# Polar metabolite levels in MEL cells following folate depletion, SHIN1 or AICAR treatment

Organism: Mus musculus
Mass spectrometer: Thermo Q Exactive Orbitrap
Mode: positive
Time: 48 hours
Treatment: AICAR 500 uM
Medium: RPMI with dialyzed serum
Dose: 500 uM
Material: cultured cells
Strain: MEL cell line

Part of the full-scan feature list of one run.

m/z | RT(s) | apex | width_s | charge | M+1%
81.504 | 107 | 1.1e6 | 22 | - | -
78.280 | 107 | 1.1e6 | 17 | - | -
84.395 | 107 | 1.1e6 | 20 | - | -
87.509 | 107 | 9.8e5 | 27 | - | -
81.170 | 107 | 9.7e5 | 19 | - | -
862.630 | 107 | 8.8e5 | 22 | - | -
87.287 | 107 | 8.5e5 | 16 | - | -
87.174 | 107 | 7.9e5 | 20 | - | -
802.594 | 107 | 7.7e5 | 17 | - | -
125.000 | 107 | 7.7e5 | 20 | - | -
406.280 | 107 | 6.2e5 | 10 | 1 | 11
798.562 | 107 | 5.9e5 | 6 | - | -
650.476 | 107 | 5.9e5 | 10 | - | -
81.169 | 107 | 5.7e5 | 17 | - | -
87.063 | 107 | 5.7e5 | 7 | - | -
90.066 | 107 | 5.5e5 | 16 | - | -
86.728 | 107 | 5.2e5 | 7 | - | -
85.842 | 107 | 5.2e5 | 11 | - | -
91.718 | 107 | 4.8e5 | 6 | - | -
700.490 | 107 | 4.7e5 | 9 | - | -
78.502 | 107 | 4.5e5 | 23 | - | -
824.616 | 107 | 4.4e5 | 9 | - | -
92.733 | 107 | 4.3e5 | 7 | - | -
87.286 | 107 | 4.1e5 | 19 | - | -
81.617 | 107 | 3.9e5 | 19 | - | -
82.950 | 107 | 3.8e5 | 22 | - | -
406.353 | 107 | 3.8e5 | 9 | - | -
297.082 | 107 | 3.8e5 | 11 | - | -
75.388 | 107 | 3.7e5 | 9 | - | -
78.614 | 107 | 3.7e5 | 13 | - | -
688.526 | 107 | 3.4e5 | 6 | - | -
688.492 | 107 | 3.1e5 | 9 | - | -
546.401 | 107 | 2.9e5 | 11 | 1 | 17
414.322 | 107 | 2.8e5 | 11 | 1 | 17
82.843 | 107 | 2.7e5 | 6 | - | -
335.011 | 108 | 5.9e5 | 8 | - | -
716.523 | 109 | 2.3e6 | 19 | 1 | 46
690.542 | 109 | 2.0e6 | 23 | - | -
815.636 | 109 | 2.0e6 | 46 | - | -
693.562 | 109 | 1.6e6 | 27 | 1 | 21
259.154 | 109 | 1.3e6 | 12 | - | -
700.527 | 109 | 1.1e6 | 26 | - | -
78.504 | 109 | 9.6e5 | 23 | - | -
436.400 | 109 | 7.5e5 | 10 | - | -
336.326 | 109 | 7.4e5 | 12 | - | -
434.384 | 109 | 7.2e5 | 13 | 1 | 36
82.952 | 109 | 7.1e5 | 24 | - | -
861.618 | 109 | 7.0e5 | 20 | - | -
749.618 | 109 | 6.8e5 | 30 | - | -
79.841 | 109 | 6.7e5 | 10 | - | -
84.732 | 109 | 6.6e5 | 20 | - | -
392.346 | 109 | 5.9e5 | 10 | - | -
352.321 | 109 | 5.7e5 | 10 | - | -
82.732 | 109 | 5.6e5 | 13 | - | -
417.358 | 109 | 4.8e5 | 14 | - | -
840.646 | 109 | 4.8e5 | 16 | - | -
383.204 | 109 | 4.5e5 | 11 | - | -
823.604 | 109 | 4.3e5 | 7 | - | -
665.532 | 109 | 3.5e5 | 6 | - | -
722.562 | 109 | 3.1e5 | 9 | - | -
502.374 | 109 | 3.0e5 | 13 | - | -
416.215 | 109 | 2.8e5 | 6 | - | -
354.166 | 109 | 2.8e5 | 4 | - | -
529.089 | 109 | 2.6e5 | 6 | - | -
458.348 | 109 | 2.6e5 | 16 | - | -
409.281 | 109 | 4.1e5 | 9 | - | -
408.368 | 110 | 2.3e6 | 14 | - | -
275.113 | 110 | 1.1e6 | 9 | - | -
743.578 | 110 | 1.1e6 | 20 | - | -
421.318 | 110 | 1.1e6 | 16 | - | -
822.636 | 110 | 7.4e5 | 27 | 1 | 44
727.547 | 110 | 6.6e5 | 19 | - | -
749.582 | 110 | 4.8e5 | 14 | - | -
339.228 | 110 | 4.0e5 | 4 | - | -
129.018 | 110 | 3.4e5 | 6 | - | -
381.341 | 110 | 2.9e5 | 4 | - | -
478.975 | 110 | 2.7e5 | 3 | - | -
315.174 | 110 | 2.7e5 | 10 | - | -
466.176 | 110 | 2.7e5 | 9 | - | -
482.406 | 110 | 2.5e5 | 9 | - | -
775.603 | 112 | 2.2e6 | 36 | - | -
800.616 | 112 | 2.2e6 | 33 | 1 | 60
391.342 | 112 | 1.9e6 | 14 | - | -
305.159 | 112 | 1.8e6 | 6 | 1 | 21
87.398 | 112 | 1.8e6 | 14 | - | -
721.557 | 112 | 1.3e6 | 27 | - | -
760.512 | 112 | 1.3e6 | 33 | - | -
484.191 | 112 | 1.2e6 | 7 | - | -
753.561 | 112 | 1.1e6 | 16 | - | -
728.558 | 112 | 7.7e5 | 53 | - | -
675.543 | 112 | 7.6e5 | 20 | - | -
729.592 | 112 | 7.1e5 | 27 | - | -
380.337 | 112 | 6.3e5 | 16 | - | -
822.599 | 112 | 6.2e5 | 23 | - | -
327.141 | 112 | 5.4e5 | 7 | - | -
701.531 | 112 | 5.3e5 | 19 | - | -
689.559 | 112 | 5.2e5 | 26 | - | -
363.311 | 112 | 5.1e5 | 11 | - | -
348.202 | 112 | 4.7e5 | 4 | - | -
839.561 | 112 | 4.6e5 | 6 | - | -
